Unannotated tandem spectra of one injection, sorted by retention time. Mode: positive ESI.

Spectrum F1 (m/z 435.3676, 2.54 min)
| m/z | rel. int. |
|---|---|
| 435.364 | 100 |
| 239.150 | 68 |
| 133.086 | 23 |
| 352.191 | 22 |
| 315.301 | 16 |
| 183.042 | 15 |
| 357.320 | 13 |
| 399.321 | 11 |
| 417.328 | 10 |
| 375.242 | 9 |
| 88.113 | 9 |
| 417.190 | 8 |
| 177.111 | 8 |
| 229.002 | 8 |
| 165.028 | 8 |
| 89.062 | 6 |
| 375.255 | 6 |
| 418.221 | 5 |
| 315.005 | 5 |
| 417.346 | 4 |
| 147.019 | 4 |
| 379.110 | 4 |

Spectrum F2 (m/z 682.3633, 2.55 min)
| m/z | rel. int. |
|---|---|
| 682.361 | 100 |
| 637.303 | 22 |
| 581.240 | 12 |
| 525.177 | 3 |
| 393.082 | 1 |
| 337.024 | 1 |

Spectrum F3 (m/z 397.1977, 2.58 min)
| m/z | rel. int. |
|---|---|
| 397.198 | 100 |
| 119.085 | 49 |
| 263.126 | 17 |
| 133.064 | 8 |
| 315.228 | 8 |
| 135.083 | 8 |
| 201.134 | 5 |
| 207.101 | 5 |
| 145.100 | 3 |
| 338.971 | 3 |
| 83.057 | 3 |
| 89.060 | 2 |
| 117.069 | 2 |
| 173.041 | 1 |
| 67.064 | 1 |
| 337.185 | 1 |
| 208.116 | 1 |
| 199.112 | 1 |

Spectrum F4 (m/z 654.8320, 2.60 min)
| m/z | rel. int. |
|---|---|
| 637.305 | 100 |
| 581.242 | 53 |
| 638.310 | 32 |
| 525.180 | 16 |
| 582.246 | 11 |
| 337.024 | 5 |
| 393.086 | 5 |
| 469.119 | 3 |
| 654.832 | 2 |
| 526.182 | 2 |

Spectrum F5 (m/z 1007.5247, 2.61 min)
| m/z | rel. int. |
|---|---|
| 637.304 | 100 |
| 724.405 | 94 |
| 1007.518 | 27 |
| 654.330 | 23 |
| 947.509 | 20 |
| 581.241 | 10 |
| 369.296 | 9 |
| 370.303 | 8 |
| 354.339 | 6 |
| 371.304 | 5 |
| 990.630 | 5 |
| 88.115 | 4 |
| 638.304 | 3 |
| 659.275 | 3 |
| 946.503 | 3 |
| 737.287 | 3 |
| 676.252 | 3 |
| 336.330 | 2 |
| 695.364 | 2 |
| 947.563 | 2 |
| 945.517 | 2 |
| 717.219 | 2 |

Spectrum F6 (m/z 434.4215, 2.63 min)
| m/z | rel. int. |
|---|---|
| 88.112 | 100 |
| 434.422 | 81 |
| 381.304 | 11 |
| 399.325 | 10 |
| 417.214 | 8 |
| 417.328 | 6 |
| 399.316 | 4 |
| 313.981 | 4 |
| 417.155 | 3 |
| 417.320 | 3 |
| 100.114 | 2 |
| 211.075 | 2 |

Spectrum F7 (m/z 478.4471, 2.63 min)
| m/z | rel. int. |
|---|---|
| 88.114 | 100 |
| 478.448 | 83 |

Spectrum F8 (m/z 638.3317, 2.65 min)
| m/z | rel. int. |
|---|---|
| 582.244 | 100 |
| 526.182 | 27 |
| 581.241 | 17 |
| 525.178 | 10 |
| 337.024 | 7 |
| 393.085 | 6 |
| 394.089 | 5 |
| 470.118 | 5 |
| 338.027 | 4 |
| 621.308 | 3 |
| 469.118 | 3 |
| 636.279 | 1 |

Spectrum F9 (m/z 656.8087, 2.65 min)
| m/z | rel. int. |
|---|---|
| 639.309 | 100 |
| 637.303 | 93 |
| 583.246 | 37 |
| 656.806 | 35 |
| 581.241 | 32 |
| 654.329 | 14 |
| 582.244 | 9 |
| 527.183 | 8 |
| 525.178 | 8 |
| 526.181 | 5 |
| 638.312 | 4 |
| 337.022 | 3 |
| 648.296 | 3 |
| 640.314 | 2 |
| 393.086 | 2 |
| 394.089 | 2 |
| 469.114 | 2 |
| 338.030 | 1 |
| 339.028 | 1 |
| 471.121 | 1 |
| 395.092 | 1 |
| 584.252 | 1 |

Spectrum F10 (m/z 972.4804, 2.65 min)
| m/z | rel. int. |
|---|---|
| 637.303 | 100 |
| 654.331 | 31 |
| 972.477 | 27 |
| 581.241 | 17 |
| 525.178 | 3 |
| 638.308 | 1 |

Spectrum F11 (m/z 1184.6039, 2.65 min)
| m/z | rel. int. |
|---|---|
| 531.274 | 100 |
| 1184.597 | 48 |
| 637.305 | 12 |
| 548.300 | 10 |
| 397.201 | 6 |
| 654.332 | 5 |
| 411.180 | 3 |
| 119.085 | 3 |
| 307.118 | 2 |
| 263.126 | 1 |
| 581.244 | 1 |

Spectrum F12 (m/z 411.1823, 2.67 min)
| m/z | rel. int. |
|---|---|
| 411.178 | 100 |
| 133.065 | 71 |
| 310.176 | 39 |
| 351.239 | 32 |
| 310.228 | 21 |
| 226.983 | 7 |
| 55.056 | 5 |
| 215.110 | 4 |

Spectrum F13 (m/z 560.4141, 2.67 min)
| m/z | rel. int. |
|---|---|
| 560.411 | 100 |
| 525.377 | 85 |
| 371.241 | 65 |
| 399.274 | 53 |
| 355.285 | 44 |
| 501.290 | 32 |
| 227.126 | 29 |
| 543.383 | 10 |
| 171.101 | 8 |
| 355.319 | 4 |
| 558.560 | 4 |
| 427.294 | 4 |
| 125.095 | 4 |
| 543.408 | 4 |
| 104.107 | 3 |
| 155.146 | 3 |
| 146.982 | 2 |
| 97.097 | 2 |
| 500.249 | 2 |
| 498.199 | 2 |
| 353.241 | 2 |
| 69.041 | 2 |

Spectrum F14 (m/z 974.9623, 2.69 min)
| m/z | rel. int. |
|---|---|
| 637.302 | 100 |
| 974.956 | 85 |
| 659.286 | 74 |
| 581.241 | 17 |
| 654.330 | 16 |
| 639.311 | 5 |
| 966.433 | 5 |
| 638.315 | 4 |
| 640.313 | 4 |
| 655.333 | 3 |
| 638.296 | 3 |
| 525.182 | 3 |
| 657.331 | 2 |
| 660.288 | 2 |
| 656.334 | 2 |
| 582.237 | 2 |
| 584.255 | 1 |
| 644.304 | 1 |

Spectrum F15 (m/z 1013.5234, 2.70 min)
| m/z | rel. int. |
|---|---|
| 637.300 | 100 |
| 736.403 | 98 |
| 376.319 | 83 |
| 377.319 | 63 |
| 654.321 | 33 |
| 974.933 | 26 |
| 893.253 | 25 |
| 659.291 | 20 |
| 953.482 | 13 |
| 953.305 | 11 |
| 974.888 | 8 |
| 953.517 | 8 |
| 909.416 | 7 |
| 581.236 | 6 |
| 893.276 | 6 |
| 429.377 | 5 |
| 377.211 | 5 |
| 581.218 | 4 |
| 309.278 | 4 |
| 100.112 | 4 |
| 659.254 | 4 |
| 655.310 | 4 |

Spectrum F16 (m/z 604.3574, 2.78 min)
| m/z | rel. int. |
|---|---|
| 604.362 | 100 |
| 74.098 | 19 |
| 531.273 | 15 |
| 546.354 | 3 |
| 119.087 | 2 |
| 397.202 | 2 |
| 411.170 | 2 |
| 88.114 | 1 |
| 307.121 | 1 |
| 263.135 | 1 |
| 461.225 | 1 |
| 587.344 | 1 |
| 487.274 | 1 |
| 263.123 | 1 |
| 235.146 | 1 |

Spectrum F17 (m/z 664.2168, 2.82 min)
| m/z | rel. int. |
|---|---|
| 664.217 | 100 |
| 552.252 | 5 |
| 184.073 | 4 |
| 344.310 | 4 |
| 554.255 | 3 |
| 604.324 | 2 |
| 617.188 | 1 |
| 604.251 | 1 |
| 134.124 | 1 |
| 88.110 | 1 |
| 120.063 | 1 |
| 552.279 | 1 |
| 344.294 | 1 |
| 554.235 | 1 |
| 133.085 | 1 |
| 133.098 | 1 |

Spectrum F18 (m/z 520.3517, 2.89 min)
| m/z | rel. int. |
|---|---|
| 520.346 | 100 |
| 503.328 | 100 |
| 377.183 | 20 |
| 251.046 | 20 |
| 184.073 | 10 |
| 104.110 | 2 |
| 485.325 | 2 |
| 462.225 | 1 |

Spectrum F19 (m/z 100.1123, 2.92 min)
| m/z | rel. int. |
|---|---|
| 55.057 | 100 |
| 100.114 | 80 |
| 83.088 | 73 |
| 53.046 | 3 |
| 53.040 | 2 |
| 58.068 | 2 |
| 67.054 | 2 |

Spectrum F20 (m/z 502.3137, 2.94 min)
| m/z | rel. int. |
|---|---|
| 502.318 | 100 |
| 88.113 | 32 |
| 327.251 | 8 |
| 485.350 | 7 |
| 323.223 | 5 |
| 157.104 | 4 |
| 341.239 | 4 |
| 201.131 | 3 |
| 359.213 | 3 |
| 382.195 | 3 |
| 289.199 | 2 |
| 277.848 | 2 |
| 89.057 | 2 |
| 351.188 | 2 |
| 351.202 | 2 |
| 382.255 | 2 |
| 327.276 | 2 |
| 102.129 | 2 |
| 221.145 | 1 |
| 324.186 | 1 |
| 64.996 | 1 |
| 341.220 | 1 |

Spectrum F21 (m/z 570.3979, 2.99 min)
| m/z | rel. int. |
|---|---|
| 377.340 | 100 |
| 570.402 | 56 |
| 517.348 | 14 |
| 553.366 | 7 |
| 401.338 | 7 |
| 419.350 | 4 |
| 376.146 | 4 |
| 371.223 | 3 |
| 510.255 | 3 |
| 473.365 | 3 |
| 568.421 | 3 |
| 88.111 | 3 |
| 535.465 | 2 |

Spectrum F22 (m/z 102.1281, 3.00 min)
| m/z | rel. int. |
|---|---|
| 102.129 | 100 |
| 60.048 | 41 |
| 60.084 | 33 |
| 58.067 | 2 |
| 53.007 | 1 |
| 61.064 | 1 |
| 74.097 | 1 |
| 57.073 | 1 |

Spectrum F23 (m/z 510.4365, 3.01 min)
| m/z | rel. int. |
|---|---|
| 510.437 | 100 |
| 493.404 | 71 |
| 184.072 | 30 |
| 492.338 | 20 |
| 367.283 | 10 |
| 133.085 | 8 |
| 104.107 | 7 |
| 177.108 | 5 |
| 89.061 | 5 |
| 283.183 | 4 |
| 406.260 | 4 |
| 449.379 | 4 |
| 423.241 | 4 |
| 390.259 | 4 |
| 283.165 | 4 |
| 299.303 | 3 |
| 71.086 | 3 |
| 493.373 | 3 |
| 258.112 | 3 |
| 433.343 | 3 |
| 421.264 | 3 |
| 59.065 | 3 |

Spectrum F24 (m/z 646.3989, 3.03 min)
| m/z | rel. int. |
|---|---|
| 646.399 | 100 |
| 102.126 | 8 |
| 545.285 | 8 |
| 119.085 | 4 |
| 586.400 | 4 |
| 526.247 | 4 |
| 437.181 | 4 |
| 116.105 | 3 |
| 101.110 | 3 |
| 100.122 | 3 |
| 526.215 | 3 |
| 256.161 | 3 |
| 435.159 | 3 |
| 435.172 | 3 |
| 616.179 | 2 |
| 115.090 | 2 |
| 151.055 | 2 |
| 119.097 | 1 |

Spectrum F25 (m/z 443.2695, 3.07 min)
| m/z | rel. int. |
|---|---|
| 323.226 | 100 |
| 383.250 | 22 |
| 443.266 | 18 |
| 309.211 | 16 |
| 341.232 | 2 |
| 324.230 | 1 |

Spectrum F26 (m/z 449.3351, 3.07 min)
| m/z | rel. int. |
|---|---|
| 367.279 | 100 |
| 449.333 | 86 |
| 389.258 | 76 |
| 59.063 | 38 |
| 405.269 | 8 |
| 104.994 | 7 |
| 329.232 | 6 |
| 243.013 | 5 |
| 350.349 | 5 |
| 315.228 | 4 |
| 432.317 | 4 |
| 366.130 | 3 |
| 323.243 | 3 |
| 173.035 | 2 |
| 137.014 | 2 |

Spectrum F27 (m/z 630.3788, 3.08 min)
| m/z | rel. int. |
|---|---|
| 630.376 | 100 |
| 531.274 | 47 |
| 100.113 | 14 |
| 119.086 | 9 |
| 397.203 | 4 |
| 411.177 | 3 |
| 263.124 | 3 |
| 133.065 | 2 |
| 518.984 | 2 |
| 570.178 | 2 |
| 346.030 | 2 |
| 510.210 | 2 |
| 307.119 | 1 |
| 220.178 | 1 |
| 83.084 | 1 |
| 595.497 | 1 |
| 570.245 | 1 |
| 450.096 | 1 |
| 235.148 | 1 |
| 221.177 | 1 |
| 55.056 | 1 |
| 220.131 | 1 |

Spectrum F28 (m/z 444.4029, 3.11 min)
| m/z | rel. int. |
|---|---|
| 324.228 | 100 |
| 323.224 | 30 |
| 384.253 | 18 |
| 310.214 | 14 |
| 444.404 | 8 |
| 100.112 | 7 |
| 384.287 | 6 |
| 309.207 | 5 |
| 315.173 | 2 |
| 427.377 | 1 |
| 361.148 | 1 |
| 343.194 | 1 |
| 341.230 | 1 |
| 342.228 | 1 |
| 326.240 | 1 |

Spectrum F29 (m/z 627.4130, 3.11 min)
| m/z | rel. int. |
|---|---|
| 219.174 | 100 |
| 283.119 | 12 |
| 59.065 | 9 |
| 372.101 | 8 |
| 343.222 | 7 |
| 323.216 | 7 |
| 567.185 | 7 |
| 567.213 | 7 |
| 283.080 | 5 |
| 567.265 | 5 |
| 89.061 | 4 |

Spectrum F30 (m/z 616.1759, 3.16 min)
| m/z | rel. int. |
|---|---|
| 616.174 | 100 |
| 557.162 | 11 |
| 498.149 | 2 |
| 496.182 | 1 |
| 496.205 | 1 |
| 614.232 | 1 |
| 427.270 | 1 |
| 355.284 | 1 |
| 498.287 | 1 |

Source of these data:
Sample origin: Rattus norvegicus
Study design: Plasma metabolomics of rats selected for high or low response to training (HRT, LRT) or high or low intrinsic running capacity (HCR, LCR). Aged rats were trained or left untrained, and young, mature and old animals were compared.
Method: RP LC-QTOF
Treatment: untrained control
Material: plasma
Sex: Male
Strain: low capacity runner (LCR)
Time: 126 week of age
Project: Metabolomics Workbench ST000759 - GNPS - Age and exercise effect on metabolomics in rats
